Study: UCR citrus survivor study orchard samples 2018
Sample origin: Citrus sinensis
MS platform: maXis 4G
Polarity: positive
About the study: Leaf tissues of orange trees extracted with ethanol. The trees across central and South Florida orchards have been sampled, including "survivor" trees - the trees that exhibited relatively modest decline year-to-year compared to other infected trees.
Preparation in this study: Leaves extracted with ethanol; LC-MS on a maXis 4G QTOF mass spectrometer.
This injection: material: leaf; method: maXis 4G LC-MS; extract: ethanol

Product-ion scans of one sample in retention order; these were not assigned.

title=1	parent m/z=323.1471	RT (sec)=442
                 mz RelativeIntensity %
=======================================
            169.127                   6
            187.043                   6
            201.054                  10
            210.077                   6
            211.080                   9
            213.058                  12
            227.071                  12
            239.069                  17
            241.051                  18
            244.982                   6
            255.069                   8
            255.108                   7
            263.087                   8
            271.101                  10
            281.077                  50
            282.085                  30
            285.113                   8
            289.280                   6
            290.084                  20
            294.080                  10
            297.110                  16
            299.090                  23
            300.095                  10
            301.015                   7
            308.090                  12
            309.107                   7
            321.145                   6
            323.149                 100

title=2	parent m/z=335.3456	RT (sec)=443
                 mz RelativeIntensity %
=======================================
             81.089                  14
             83.107                   3
             91.078                   2
             93.094                   8
             95.075                   1
             95.111                  10
            107.116                   7
            108.113                   1
            109.129                   4
            119.118                   2
            121.130                   2
            123.148                   6
            125.097                   2
            133.136                   4
            135.150                   3
            137.168                   2
            145.140                   3
            149.170                   5
            160.160                   3
            161.167                   2
            173.178                   3
            229.150                   2
            234.094                   2
            255.096                   1
            261.289                   2
            317.345                   2
            328.191                   2
            335.347                 100

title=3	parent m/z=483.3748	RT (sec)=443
                 mz RelativeIntensity %
=======================================
             79.075                   2
             81.091                   3
             93.094                   2
             95.110                   4
            107.114                   3
            109.129                   4
            121.133                   3
            131.120                   1
            149.036                  35
            149.172                   1
            167.048                   2
            181.171                   1
            201.034                   1
            217.107                   1
            223.093                   1
            229.137                   2
            251.131                   1
            252.135                   3
            259.163                   4
            261.289                   2
            283.151                   1
            313.348                   2
            335.346                  12
            336.356                   3
            357.331                   2
            375.355                   1
            481.398                   1
            483.376                 100

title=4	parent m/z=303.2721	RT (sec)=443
                 mz RelativeIntensity %
=======================================
             83.106                   7
             91.001                   5
            107.114                   6
            136.120                   5
            151.133                   7
            163.115                   5
            165.097                   5
            167.173                   5
            181.175                   6
            189.106                   5
            203.230                   5
            221.151                   5
            233.031                   7
            242.200                   6
            245.178                   6
            249.139                   5
            259.163                   6
            259.210                   5
            260.176                   6
            267.097                   6
            271.152                   5
            272.140                  12
            276.155                   6
            280.135                   7
            287.209                   5
            290.157                  17
            292.769                   5
            303.273                 100

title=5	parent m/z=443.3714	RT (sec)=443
                 mz RelativeIntensity %
=======================================
             99.011                  20
            138.173                   5
            149.036                  15
            151.150                  10
            155.051                  60
            177.130                   7
            183.090                 100
            189.216                   5
            201.205                   5
            203.227                   5
            215.125                   6
            229.144                   9
            232.239                   7
            240.177                   5
            240.813                   5
            243.274                  12
            261.287                   7
            263.851                   7
            264.737                   6
            289.326                   5
            297.323                   7
            361.736                   5
            367.308                   5
            403.295                   9
            421.223                   6
            441.229                   9
            441.316                   5
            441.420                   6

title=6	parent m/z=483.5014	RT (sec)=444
                 mz RelativeIntensity %
=======================================
             81.112                   4
             93.119                   2
             94.124                   1
             97.115                   1
            105.125                   1
            119.147                   2
            121.164                   3
            147.195                   1
            149.045                   1
            149.075                  30
            165.048                   1
            167.093                   3
            201.158                   2
            223.151                   2
            229.172                   1
            229.209                   1
            251.199                   1
            252.203                   1
            259.229                   3
            260.240                   1
            335.358                   1
            357.428                   4
            358.429                   1
            375.449                   1
            447.545                   1
            465.565                   1
            481.538                   1
            483.502                 100

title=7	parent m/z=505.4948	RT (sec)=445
                 mz RelativeIntensity %
=======================================
            107.147                   4
            125.002                  12
            137.006                   5
            171.068                  22
            177.110                   4
            215.105                   6
            229.205                   7
            235.121                   4
            245.148                   7
            245.247                   5
            251.203                  12
            259.231                  31
            260.239                   7
            263.163                  15
            263.235                   4
            265.220                  15
            269.218                   5
            281.226                  21
            285.264                   4
            299.250                  10
            303.278                   4
            407.324                   4
            453.433                   4
            459.434                  14
            460.427                   5
            489.478                   4
            503.443                   5
            505.494                 100

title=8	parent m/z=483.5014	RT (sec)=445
                 mz RelativeIntensity %
=======================================
             79.094                   1
             81.111                   2
            107.140                   1
            113.939                   1
            119.148                   1
            121.164                   2
            132.956                   1
            137.003                   1
            149.075                  29
            161.212                   1
            167.097                   1
            183.066                   1
            183.129                   1
            217.160                   1
            223.147                   1
            223.170                   1
            229.208                   2
            252.198                   1
            259.233                   3
            317.338                   1
            335.365                   1
            356.392                   1
            357.429                   3
            358.426                   1
            443.376                   1
            447.530                   1
            480.532                   1
            483.501                 100

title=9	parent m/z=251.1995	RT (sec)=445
                 mz RelativeIntensity %
=======================================
             79.095                  12
             81.114                  16
             93.119                  18
             95.134                  32
            115.135                   7
            118.983                  39
            123.143                   7
            133.176                  10
            137.003                 100
            155.021                  13
            165.048                  23
            182.177                   7
            183.069                  27
            191.060                  16
            193.056                  10
            196.151                   8
            201.057                   7
            201.087                  21
            201.157                  11
            210.172                   8
            219.107                  35
            221.107                  20
            224.199                   9
            229.099                   8
            239.131                   7
            247.120                  15
            248.260                  10
            251.201                  56

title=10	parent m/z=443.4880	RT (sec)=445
                 mz RelativeIntensity %
=======================================
             99.034                   8
            108.143                   6
            121.164                  12
            145.174                   7
            149.183                   6
            155.090                  60
            156.080                   5
            163.008                   5
            165.182                   5
            183.138                 100
            184.138                   8
            189.220                   5
            193.181                   9
            201.162                   9
            229.207                   7
            238.146                   5
            281.252                   5
            335.306                   5
            336.340                   5
            341.255                   6
            353.281                   5
            404.408                   7
            408.725                   5
            418.851                   6
            441.336                   8
            441.456                   9
            441.497                   5
            441.949                   8

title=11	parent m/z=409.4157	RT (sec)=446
                 mz RelativeIntensity %
=======================================
             81.112                   7
             99.030                   8
            150.169                   7
            155.112                   8
            165.104                 100
            166.109                  23
            183.122                   7
            190.227                  11
            191.130                   8
            194.159                   7
            203.252                   7
            213.197                   7
            219.182                   9
            225.185                   7
            229.205                  10
            255.266                   7
            271.316                   8
            278.292                  17
            279.170                   7
            279.208                  11
            353.327                  81
            354.333                  11
            391.383                   8
            392.334                  11
            407.403                  86
            407.455                  10
            407.481                   7
            409.413                  45

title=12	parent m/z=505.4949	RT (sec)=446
                 mz RelativeIntensity %
=======================================
            169.175                   5
            171.069                  29
            229.204                  15
            244.199                   6
            245.147                  11
            251.202                  16
            259.233                  19
            260.241                   4
            263.172                  12
            269.223                   8
            277.288                   5
            278.290                   6
            281.226                  33
            282.224                   8
            285.259                   7
            293.206                   9
            299.247                  13
            319.363                  10
            335.285                   4
            392.388                   7
            392.918                   6
            401.827                   6
            453.428                   5
            459.426                   9
            471.423                   5
            477.448                   5
            500.035                   4
            505.496                 100
